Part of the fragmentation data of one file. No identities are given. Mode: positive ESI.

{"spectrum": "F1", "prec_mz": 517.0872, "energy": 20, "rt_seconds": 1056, "ms2": [[68.881, 20], [164.795, 22], [195.034, 20], [215.103, 25], [229.002, 110], [233.070, 31], [269.069, 39], [276.264, 23], [289.689, 21], [297.063, 54], [339.038, 279], [341.053, 999], [357.048, 39], [357.768, 24], [359.066, 36], [360.062, 27], [388.478, 21], [408.065, 22], [431.086, 40], [439.474, 23], [473.205, 29], [517.087, 131]]}

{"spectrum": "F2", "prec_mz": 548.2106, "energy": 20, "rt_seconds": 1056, "ms2": [[89.060, 38], [133.086, 22], [195.958, 74], [213.969, 30], [233.153, 54], [252.042, 20], [371.970, 35], [409.185, 21], [425.132, 99], [427.015, 26], [427.196, 33], [443.105, 35], [443.141, 999], [461.151, 306], [466.156, 50], [484.168, 78], [502.178, 206], [507.026, 50], [525.193, 24]]}

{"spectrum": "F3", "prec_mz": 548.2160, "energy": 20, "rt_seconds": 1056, "ms2": [[85.997, 29], [89.060, 45], [95.861, 31], [133.086, 58], [233.154, 999], [251.164, 235], [261.081, 79], [270.085, 69], [330.412, 30], [349.095, 49], [349.735, 30], [372.184, 65], [381.350, 30], [382.971, 29], [409.186, 260], [425.130, 33], [427.196, 578], [427.228, 34], [438.990, 29], [443.141, 289], [461.152, 78], [548.217, 268]]}

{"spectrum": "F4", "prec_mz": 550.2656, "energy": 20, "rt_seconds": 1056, "ms2": [[90.932, 20], [184.158, 23], [239.893, 17], [305.304, 18], [339.050, 18], [354.351, 17], [364.225, 18], [374.234, 25], [454.496, 17], [508.672, 18], [512.324, 20], [521.598, 18], [550.266, 999]]}

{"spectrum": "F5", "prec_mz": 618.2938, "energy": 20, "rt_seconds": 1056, "ms2": [[62.015, 40], [79.074, 21], [177.127, 123], [178.131, 60], [190.970, 38], [203.110, 663], [220.137, 999], [309.317, 35], [309.337, 20], [331.037, 67], [377.091, 148], [378.095, 61], [381.156, 67], [382.157, 51], [394.448, 36], [442.048, 37], [530.134, 41]]}

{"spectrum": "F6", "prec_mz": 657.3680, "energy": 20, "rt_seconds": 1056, "ms2": [[73.964, 25], [76.077, 15], [104.063, 25], [145.954, 24], [182.849, 27], [198.879, 15], [236.244, 26], [260.074, 23], [274.092, 50], [287.891, 28], [292.117, 26], [310.298, 23], [356.373, 27], [449.118, 26], [479.855, 27], [546.224, 30], [574.911, 27], [625.866, 26], [633.594, 23], [657.368, 999]]}

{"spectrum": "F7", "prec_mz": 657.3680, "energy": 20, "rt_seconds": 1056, "ms2": [[55.034, 15], [67.079, 25], [170.932, 30], [197.193, 20], [238.813, 24], [274.093, 43], [280.833, 30], [368.792, 32], [401.794, 29], [509.315, 26], [657.368, 999]]}

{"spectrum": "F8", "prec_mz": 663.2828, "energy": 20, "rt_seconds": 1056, "ms2": [[55.004, 20], [63.915, 14], [72.074, 14], [103.039, 47], [111.049, 16], [178.228, 32], [233.805, 23], [372.252, 22], [441.302, 24], [462.780, 24], [486.099, 29], [523.433, 27], [627.502, 27], [663.282, 999]]}

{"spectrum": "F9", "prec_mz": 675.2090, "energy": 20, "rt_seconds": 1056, "ms2": [[61.084, 42], [65.984, 44], [151.005, 26], [161.170, 43], [162.113, 45], [164.921, 46], [277.053, 999], [277.097, 119], [319.064, 53], [334.383, 46], [453.085, 59], [481.169, 55], [493.759, 46], [499.180, 79], [499.223, 67], [581.617, 45], [610.629, 47]]}

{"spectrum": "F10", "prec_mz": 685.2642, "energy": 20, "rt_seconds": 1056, "ms2": [[66.007, 40], [109.976, 59], [144.102, 38], [151.082, 54], [178.229, 98], [222.187, 35], [289.169, 67], [323.910, 31], [424.658, 55], [430.091, 61], [457.651, 61], [489.037, 61], [615.318, 57], [649.160, 51], [685.265, 999]]}

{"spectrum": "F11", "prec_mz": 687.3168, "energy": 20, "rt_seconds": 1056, "ms2": [[106.857, 32], [131.150, 35], [148.082, 59], [178.227, 90], [195.962, 55], [267.097, 235], [329.017, 52], [431.199, 65], [443.127, 70], [465.107, 221], [511.205, 171], [638.064, 58], [680.855, 67], [687.319, 999]]}

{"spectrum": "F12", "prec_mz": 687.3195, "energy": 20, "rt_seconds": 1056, "ms2": [[85.930, 32], [230.805, 35], [241.238, 30], [267.098, 87], [358.890, 66], [388.772, 61], [410.934, 58], [465.110, 113], [473.979, 35], [493.196, 64], [493.732, 62], [511.205, 81], [555.331, 56], [560.652, 56], [646.740, 57], [657.739, 57], [659.413, 52], [687.321, 999]]}

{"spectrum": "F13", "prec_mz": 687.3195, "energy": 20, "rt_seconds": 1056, "ms2": [[57.041, 59], [181.113, 55], [215.980, 55], [245.115, 100], [246.294, 52], [267.097, 282], [284.960, 64], [313.261, 58], [319.392, 58], [377.056, 67], [391.806, 54], [396.803, 53], [421.651, 55], [443.127, 64], [465.066, 62], [465.108, 232], [483.072, 58], [511.204, 179], [553.239, 53], [594.768, 51], [629.926, 60], [687.319, 999]]}

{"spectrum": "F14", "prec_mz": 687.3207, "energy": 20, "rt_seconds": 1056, "ms2": [[55.019, 43], [79.928, 38], [112.021, 42], [162.825, 23], [179.978, 42], [182.988, 25], [183.197, 35], [185.187, 41], [206.849, 39], [214.973, 39], [244.772, 41], [267.097, 121], [439.693, 38], [465.106, 48], [511.204, 52], [514.975, 44], [522.029, 40], [654.820, 40], [669.136, 40], [687.320, 999]]}

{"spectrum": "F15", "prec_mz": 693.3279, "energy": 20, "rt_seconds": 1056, "ms2": [[69.881, 56], [105.987, 63], [142.880, 32], [177.959, 63], [221.875, 58], [288.159, 63], [295.070, 124], [314.890, 58], [406.041, 63], [484.963, 59], [486.321, 59], [546.016, 59], [693.329, 999]]}

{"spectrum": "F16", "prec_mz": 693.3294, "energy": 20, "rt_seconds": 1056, "ms2": [[62.075, 33], [90.879, 18], [99.006, 20], [178.227, 61], [271.160, 31], [285.962, 30], [294.762, 28], [294.782, 36], [295.069, 35], [384.142, 35], [390.979, 32], [443.471, 39], [479.394, 29], [638.791, 34], [693.328, 999]]}

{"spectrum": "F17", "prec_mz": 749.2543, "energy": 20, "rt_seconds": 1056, "ms2": [[227.057, 119], [385.079, 60], [403.090, 999]]}

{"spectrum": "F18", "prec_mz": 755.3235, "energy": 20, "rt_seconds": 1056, "ms2": [[122.035, 59], [131.896, 70], [140.948, 66], [149.162, 66], [181.046, 36], [183.051, 52], [189.043, 66], [229.172, 59], [288.179, 62], [293.049, 69], [316.855, 60], [369.066, 65], [466.233, 999], [517.062, 37], [517.181, 141], [642.265, 610], [715.009, 62]]}

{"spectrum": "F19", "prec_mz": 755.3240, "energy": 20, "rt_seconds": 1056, "ms2": [[57.958, 48], [79.087, 31], [208.915, 53], [245.779, 60], [259.123, 36], [263.265, 31], [303.692, 54], [319.286, 51], [466.234, 999], [476.333, 58], [482.431, 52], [517.183, 89], [528.771, 51], [598.098, 48], [642.266, 477], [679.918, 62]]}

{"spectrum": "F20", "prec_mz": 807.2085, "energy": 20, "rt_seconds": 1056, "ms2": [[59.914, 57], [69.996, 35], [79.925, 59], [123.017, 56], [199.022, 86], [213.270, 34], [234.027, 32], [239.068, 771], [269.198, 53], [305.735, 53], [318.156, 54], [320.257, 61], [382.968, 62], [415.101, 999], [467.006, 53], [484.651, 51], [488.839, 59], [623.782, 69], [666.153, 62], [704.301, 55], [769.960, 57]]}

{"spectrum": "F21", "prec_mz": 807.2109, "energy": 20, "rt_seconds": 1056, "ms2": [[126.927, 24], [156.940, 26], [158.186, 24], [178.226, 34], [191.834, 24], [199.021, 91], [239.068, 623], [245.255, 22], [296.098, 25], [307.741, 25], [391.787, 22], [415.100, 999], [427.805, 24], [433.098, 45], [481.509, 21], [481.556, 24], [647.500, 22], [716.067, 26], [746.763, 23], [787.072, 28], [802.036, 28]]}

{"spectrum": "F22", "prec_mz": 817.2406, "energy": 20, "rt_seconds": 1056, "ms2": [[67.905, 41], [109.921, 43], [119.982, 41], [253.196, 62], [303.181, 42], [311.753, 47], [319.788, 43], [330.965, 88], [353.000, 999], [371.011, 825], [385.326, 40], [394.026, 43], [415.079, 43], [436.319, 42], [443.140, 97], [453.781, 42], [529.030, 299], [534.960, 37], [575.906, 42], [614.609, 46], [699.727, 43], [719.387, 43]]}

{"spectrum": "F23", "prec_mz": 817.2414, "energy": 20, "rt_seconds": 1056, "ms2": [[77.953, 25], [177.927, 23], [225.767, 24], [237.213, 23], [253.195, 65], [271.206, 38], [312.954, 32], [317.713, 23], [330.964, 52], [353.001, 999], [371.011, 805], [389.314, 21], [394.026, 30], [443.141, 56], [529.033, 263], [632.002, 22]]}

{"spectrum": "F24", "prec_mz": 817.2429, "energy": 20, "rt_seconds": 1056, "ms2": [[171.080, 36], [192.238, 28], [194.096, 27], [209.219, 29], [253.195, 51], [267.161, 37], [271.206, 33], [323.958, 29], [330.965, 44], [353.000, 999], [371.011, 730], [390.738, 29], [443.141, 58], [454.055, 28], [454.319, 30], [465.493, 27], [480.054, 28], [505.941, 31], [524.145, 27], [529.032, 262], [615.894, 31], [749.534, 29]]}

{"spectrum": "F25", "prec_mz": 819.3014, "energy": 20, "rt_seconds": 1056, "ms2": [[124.875, 30], [137.863, 32], [245.115, 454], [274.304, 35], [289.207, 37], [297.829, 24], [336.697, 37], [344.890, 36], [361.113, 115], [421.113, 47], [421.147, 999], [449.218, 44], [467.229, 121], [468.102, 43], [497.374, 36], [574.649, 34], [661.688, 41], [699.437, 33], [755.580, 31], [778.189, 31]]}

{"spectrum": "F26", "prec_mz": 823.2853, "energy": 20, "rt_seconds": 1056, "ms2": [[146.852, 20], [235.032, 21], [261.050, 47], [354.276, 21], [357.101, 27], [359.047, 999], [377.059, 72], [377.090, 31], [437.082, 37], [471.206, 44], [535.079, 210], [647.253, 25], [656.140, 21], [659.952, 21], [680.099, 20], [730.203, 22], [749.346, 21]]}

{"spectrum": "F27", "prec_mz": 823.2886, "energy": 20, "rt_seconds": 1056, "ms2": [[57.031, 21], [178.227, 40], [223.983, 21], [261.050, 30], [357.100, 29], [359.047, 999], [359.073, 35], [377.058, 72], [377.091, 31], [437.082, 30], [437.113, 34], [471.204, 23], [535.079, 153], [552.725, 22], [558.139, 23]]}

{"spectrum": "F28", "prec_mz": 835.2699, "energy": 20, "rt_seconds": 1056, "ms2": [[236.217, 22], [245.114, 37], [261.080, 44], [267.096, 26], [347.079, 21], [349.097, 55], [357.101, 94], [377.091, 28], [419.100, 30], [437.111, 47], [465.196, 112], [483.205, 999], [651.018, 22]]}

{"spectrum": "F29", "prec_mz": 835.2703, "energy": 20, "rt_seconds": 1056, "ms2": [[55.942, 37], [75.960, 43], [94.058, 55], [127.979, 41], [178.214, 99], [182.907, 63], [216.944, 49], [222.953, 35], [376.673, 69], [385.911, 67], [390.194, 73], [437.115, 73], [465.196, 115], [483.207, 999], [533.456, 64], [561.626, 64], [653.458, 42], [701.670, 64], [735.227, 68], [811.908, 63]]}

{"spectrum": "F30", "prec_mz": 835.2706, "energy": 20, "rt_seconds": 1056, "ms2": [[65.946, 34], [76.003, 32], [111.146, 34], [115.010, 34], [123.130, 31], [145.044, 36], [178.227, 73], [267.098, 41], [280.081, 32], [300.169, 31], [336.295, 35], [357.101, 140], [392.337, 29], [437.112, 55], [437.301, 32], [465.194, 117], [483.205, 999], [486.038, 37], [549.040, 35], [569.301, 34], [570.402, 31], [570.651, 29]]}

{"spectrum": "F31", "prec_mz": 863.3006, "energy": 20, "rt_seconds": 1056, "ms2": [[69.014, 34], [115.074, 31], [325.140, 69], [359.117, 79], [382.925, 31], [385.117, 240], [387.110, 47], [403.127, 999], [421.138, 48], [429.123, 35], [445.139, 32], [457.117, 73], [471.117, 175], [517.139, 51], [535.151, 42], [543.137, 47], [561.148, 50], [628.015, 39], [668.498, 32], [687.267, 251], [735.777, 35], [755.266, 48]]}

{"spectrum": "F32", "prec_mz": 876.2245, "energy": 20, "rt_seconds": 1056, "ms2": [[126.055, 41], [145.989, 38], [147.189, 39], [156.182, 41], [178.215, 63], [186.076, 62], [189.919, 37], [204.086, 49], [208.083, 39], [211.240, 39], [245.115, 77], [302.033, 37], [434.106, 41], [439.437, 39], [478.066, 80], [507.866, 41], [523.159, 79], [524.159, 999], [541.152, 40], [626.696, 35], [652.981, 37], [755.759, 35]]}

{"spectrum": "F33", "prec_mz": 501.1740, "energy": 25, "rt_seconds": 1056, "ms2": [[250.165, 21], [325.108, 27], [325.142, 999], [325.164, 33], [392.703, 22], [501.176, 36]]}

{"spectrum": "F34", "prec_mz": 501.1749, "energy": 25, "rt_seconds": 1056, "ms2": [[57.956, 35], [136.078, 39], [154.192, 68], [178.225, 115], [183.115, 55], [194.051, 71], [196.987, 41], [229.175, 67], [232.972, 38], [325.107, 45], [325.142, 999], [325.751, 61], [331.219, 68], [400.382, 72], [402.402, 51], [423.035, 67], [438.444, 54], [448.680, 58], [501.175, 203]]}

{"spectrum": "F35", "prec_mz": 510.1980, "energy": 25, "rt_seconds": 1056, "ms2": [[105.033, 65], [245.069, 44], [255.087, 78], [270.098, 76], [271.105, 51], [273.098, 233], [376.140, 139], [377.144, 26], [382.034, 26], [389.145, 605], [390.152, 252], [405.164, 667], [406.167, 80], [468.076, 37], [469.082, 647], [470.085, 112], [474.091, 29], [486.086, 59], [487.089, 347], [488.089, 44], [492.188, 65], [510.198, 999]]}

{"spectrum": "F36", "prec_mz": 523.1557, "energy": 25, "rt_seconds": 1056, "ms2": [[159.081, 40], [178.228, 85], [210.972, 51], [221.003, 93], [228.982, 37], [256.977, 38], [264.254, 36], [267.138, 62], [268.141, 37], [269.106, 37], [311.041, 36], [347.182, 68], [359.075, 37], [365.085, 80], [365.131, 43], [371.076, 81], [389.086, 105], [417.082, 51], [430.464, 37], [435.093, 73], [505.143, 64], [523.154, 999]]}

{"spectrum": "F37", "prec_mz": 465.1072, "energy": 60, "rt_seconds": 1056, "ms2": [[56.965, 557], [98.975, 26], [115.007, 95], [133.017, 67], [153.022, 74], [159.117, 25], [171.033, 631], [183.033, 175], [189.044, 999], [201.044, 212], [207.054, 196], [213.044, 41], [215.074, 216], [219.054, 35], [233.085, 160], [235.101, 29], [263.095, 35], [281.106, 45], [289.075, 91], [305.069, 24], [307.085, 221], [325.096, 27]]}

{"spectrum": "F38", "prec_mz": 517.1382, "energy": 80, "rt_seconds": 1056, "ms2": [[56.965, 701], [84.960, 213], [146.997, 144], [162.991, 341], [183.033, 108], [187.028, 412], [201.043, 729], [213.043, 117], [219.033, 248], [219.053, 136], [221.048, 720], [224.059, 113], [225.043, 302], [227.059, 232], [233.048, 256], [235.064, 302], [237.043, 978], [239.059, 999], [251.059, 717], [253.074, 353], [260.059, 118], [274.075, 113]]}

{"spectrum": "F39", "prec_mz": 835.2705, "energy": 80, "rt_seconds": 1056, "ms2": [[52.929, 22], [56.965, 999], [115.007, 179], [133.017, 148], [178.227, 69], [191.070, 39], [214.041, 47], [215.074, 429], [231.070, 47], [233.085, 329], [258.083, 40], [329.086, 41], [467.967, 44], [538.056, 38], [626.309, 36], [626.359, 39], [649.996, 43], [701.168, 37], [828.286, 27]]}

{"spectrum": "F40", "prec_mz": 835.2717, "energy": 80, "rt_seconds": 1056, "ms2": [[56.965, 999], [57.040, 33], [104.899, 38], [115.007, 156], [133.017, 103], [178.228, 123], [189.010, 37], [215.075, 437], [233.085, 240], [274.218, 40], [315.901, 37], [330.282, 44], [379.160, 38], [397.401, 35], [415.810, 45], [562.599, 34], [636.865, 40], [643.425, 41], [682.461, 37], [686.005, 38], [722.991, 42], [831.119, 35]]}

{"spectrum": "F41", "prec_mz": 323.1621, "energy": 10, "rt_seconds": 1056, "ms2": [[130.050, 10], [198.033, 9], [199.021, 7], [242.023, 5], [281.069, 12], [282.017, 15], [282.054, 21], [282.074, 9], [283.016, 9], [283.050, 224], [283.086, 6], [299.080, 7], [300.083, 8], [301.027, 18], [301.059, 11], [317.995, 6], [319.038, 7], [323.163, 999]]}

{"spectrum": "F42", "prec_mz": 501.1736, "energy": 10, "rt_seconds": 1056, "ms2": [[325.141, 341], [501.173, 999]]}

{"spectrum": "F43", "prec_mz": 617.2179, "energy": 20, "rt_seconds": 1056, "ms2": [[155.835, 40], [172.810, 33], [178.212, 93], [194.172, 43], [205.123, 198], [205.780, 40], [209.854, 41], [233.101, 413], [242.107, 399], [242.731, 27], [272.071, 36], [273.091, 37], [312.112, 334], [321.117, 999], [358.079, 40], [396.891, 44], [400.128, 367], [409.134, 79], [437.116, 50], [483.206, 43], [551.353, 40], [561.455, 34]]}

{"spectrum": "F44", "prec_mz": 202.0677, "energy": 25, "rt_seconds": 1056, "ms2": [[84.960, 60], [86.096, 26], [114.128, 21], [114.956, 48], [116.975, 558], [132.970, 999], [134.985, 53], [150.980, 192], [155.986, 27], [156.975, 20], [160.964, 426], [174.006, 94], [177.081, 27], [178.959, 26], [178.975, 176], [179.000, 50], [184.028, 52], [197.012, 23]]}

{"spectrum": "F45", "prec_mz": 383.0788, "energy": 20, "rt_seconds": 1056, "ms2": [[171.081, 57], [207.017, 50], [252.056, 139], [280.051, 255], [293.080, 105], [296.046, 302], [298.061, 462], [308.105, 103], [323.081, 386], [324.041, 179], [331.831, 80], [336.896, 53], [340.038, 67], [341.091, 430], [342.051, 830], [342.129, 52], [358.048, 114], [359.825, 59], [359.994, 62], [360.062, 999], [360.139, 134], [360.825, 69]]}

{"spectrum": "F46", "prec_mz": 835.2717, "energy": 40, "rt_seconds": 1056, "ms2": [[178.229, 94], [217.089, 62], [227.154, 36], [235.100, 496], [239.058, 91], [239.259, 57], [249.115, 58], [252.074, 77], [253.111, 131], [258.724, 67], [259.921, 54], [261.079, 207], [267.097, 89], [279.090, 999], [279.328, 53], [291.296, 70], [297.100, 371], [447.184, 192], [465.194, 450], [465.869, 64]]}

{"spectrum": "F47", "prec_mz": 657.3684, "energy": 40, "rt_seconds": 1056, "ms2": [[60.055, 29], [62.002, 28], [103.971, 25], [138.055, 38], [166.867, 31], [289.887, 28], [348.429, 33], [456.850, 33], [474.890, 28], [518.377, 27], [522.064, 32], [657.368, 999]]}

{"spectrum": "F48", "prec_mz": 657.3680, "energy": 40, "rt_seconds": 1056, "ms2": [[52.058, 27], [66.021, 28], [76.084, 32], [98.965, 18], [114.066, 45], [138.055, 38], [240.140, 16], [261.059, 31], [294.258, 31], [297.102, 31], [308.908, 30], [338.379, 35], [374.185, 36], [412.865, 30], [452.481, 35], [657.368, 999]]}

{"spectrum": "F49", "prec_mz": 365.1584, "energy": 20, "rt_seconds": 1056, "ms2": [[92.030, 14], [159.117, 21], [160.120, 16], [178.225, 28], [189.090, 23], [232.928, 15], [252.057, 25], [267.091, 33], [275.107, 17], [277.098, 15], [279.715, 15], [280.051, 35], [285.101, 25], [293.118, 33], [298.061, 22], [307.084, 18], [324.040, 15], [324.084, 112], [330.089, 16], [342.052, 52], [342.094, 100], [365.157, 999]]}

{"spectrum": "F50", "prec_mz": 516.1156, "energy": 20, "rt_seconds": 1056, "ms2": [[117.085, 111], [196.029, 44], [222.010, 43], [236.061, 601], [239.021, 41], [240.018, 60], [254.071, 364], [279.052, 87], [280.050, 999], [281.048, 50], [282.041, 46], [293.990, 131], [296.045, 45], [311.999, 55], [322.062, 54], [340.086, 264], [352.073, 42], [354.050, 88], [358.066, 48], [376.073, 136], [438.073, 215], [456.083, 524]]}

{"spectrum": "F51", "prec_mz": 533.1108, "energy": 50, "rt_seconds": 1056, "ms2": [[107.049, 87], [178.979, 77], [180.994, 73], [201.000, 93], [203.015, 338], [204.995, 110], [207.010, 64], [215.015, 115], [216.995, 104], [219.010, 300], [231.010, 570], [237.020, 67], [249.021, 128], [293.061, 54], [295.042, 87], [309.057, 491], [319.042, 107], [321.057, 729], [327.068, 124], [337.051, 110], [339.067, 999], [357.078, 74]]}

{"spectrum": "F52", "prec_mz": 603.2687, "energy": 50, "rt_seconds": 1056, "ms2": [[171.031, 25], [189.042, 24], [209.047, 65], [227.058, 465], [245.068, 999], [246.072, 51], [263.079, 352], [268.084, 33]]}

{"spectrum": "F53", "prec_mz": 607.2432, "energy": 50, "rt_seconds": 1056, "ms2": [[56.965, 116], [84.960, 70], [98.976, 64], [112.991, 58], [128.986, 110], [131.002, 121], [141.023, 63], [144.981, 171], [146.997, 66], [152.986, 120], [159.033, 61], [162.992, 121], [170.997, 101], [209.085, 707], [227.096, 999], [237.080, 71], [245.106, 141], [255.090, 106], [269.106, 170], [279.091, 58], [281.106, 76], [297.101, 405]]}

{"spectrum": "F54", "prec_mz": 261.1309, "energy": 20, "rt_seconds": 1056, "ms2": [[261.131, 999]]}

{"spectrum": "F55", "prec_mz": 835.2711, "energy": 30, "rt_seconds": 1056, "ms2": [[209.810, 44], [217.115, 41], [261.080, 68], [267.097, 132], [270.086, 47], [279.090, 296], [297.100, 96], [302.782, 29], [347.078, 49], [357.101, 90], [373.737, 36], [377.090, 59], [390.244, 40], [447.182, 55], [465.194, 999], [483.206, 441], [494.241, 40], [517.058, 40], [543.927, 40], [608.343, 36], [630.678, 41], [656.136, 41]]}

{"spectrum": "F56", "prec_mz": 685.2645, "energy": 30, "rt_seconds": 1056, "ms2": [[72.089, 52], [139.941, 51], [178.818, 68], [191.850, 51], [197.001, 32], [283.094, 56], [304.246, 56], [359.322, 62], [407.683, 57], [476.132, 58], [593.672, 50], [685.264, 999]]}

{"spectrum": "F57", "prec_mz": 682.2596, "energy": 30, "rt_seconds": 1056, "ms2": [[50.969, 42], [65.936, 44], [95.064, 43], [107.860, 45], [117.934, 41], [134.973, 45], [147.047, 42], [192.214, 44], [202.189, 41], [204.063, 779], [255.793, 49], [314.358, 42], [330.155, 119], [331.164, 999], [336.079, 39], [405.237, 42], [407.457, 42], [498.436, 42], [503.923, 40], [506.227, 945], [519.289, 42], [616.245, 46]]}

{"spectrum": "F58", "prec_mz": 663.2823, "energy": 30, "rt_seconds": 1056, "ms2": [[97.947, 24], [109.033, 25], [110.995, 16], [197.151, 25], [228.737, 24], [270.866, 23], [273.209, 29], [303.675, 26], [308.888, 25], [336.070, 26], [374.163, 28], [442.803, 26], [485.492, 24], [605.279, 61], [663.282, 999]]}

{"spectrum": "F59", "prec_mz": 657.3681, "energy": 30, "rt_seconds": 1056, "ms2": [[68.936, 21], [97.009, 17], [178.226, 122], [203.962, 29], [227.128, 31], [234.013, 29], [244.815, 28], [369.064, 28], [382.233, 31], [415.659, 28], [426.876, 30], [446.294, 30], [458.427, 32], [516.665, 30], [538.909, 26], [587.937, 33], [598.219, 33], [657.368, 999]]}

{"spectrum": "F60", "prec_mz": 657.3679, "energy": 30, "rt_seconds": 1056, "ms2": [[51.962, 14], [76.990, 26], [138.055, 42], [229.160, 23], [271.332, 13], [274.094, 29], [372.899, 14], [402.958, 21], [416.128, 21], [445.829, 16], [464.116, 26], [505.517, 22], [542.680, 24], [657.368, 999]]}

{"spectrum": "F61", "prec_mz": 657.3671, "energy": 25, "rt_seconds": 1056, "ms2": [[657.367, 999]]}

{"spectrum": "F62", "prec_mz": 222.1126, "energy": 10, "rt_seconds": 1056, "ms2": [[149.023, 22], [222.113, 999]]}

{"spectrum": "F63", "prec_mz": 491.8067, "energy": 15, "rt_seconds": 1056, "ms2": [[72.081, 142], [86.097, 40], [185.165, 691], [200.139, 53], [213.160, 878], [214.163, 68], [228.134, 89], [327.203, 476], [328.206, 41], [385.730, 282], [386.232, 101], [412.292, 145], [431.123, 50], [440.287, 290], [441.290, 55], [442.272, 127], [442.773, 57], [445.150, 150], [483.293, 103], [483.794, 35], [486.304, 206], [491.806, 999]]}

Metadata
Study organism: Homo sapiens
Title: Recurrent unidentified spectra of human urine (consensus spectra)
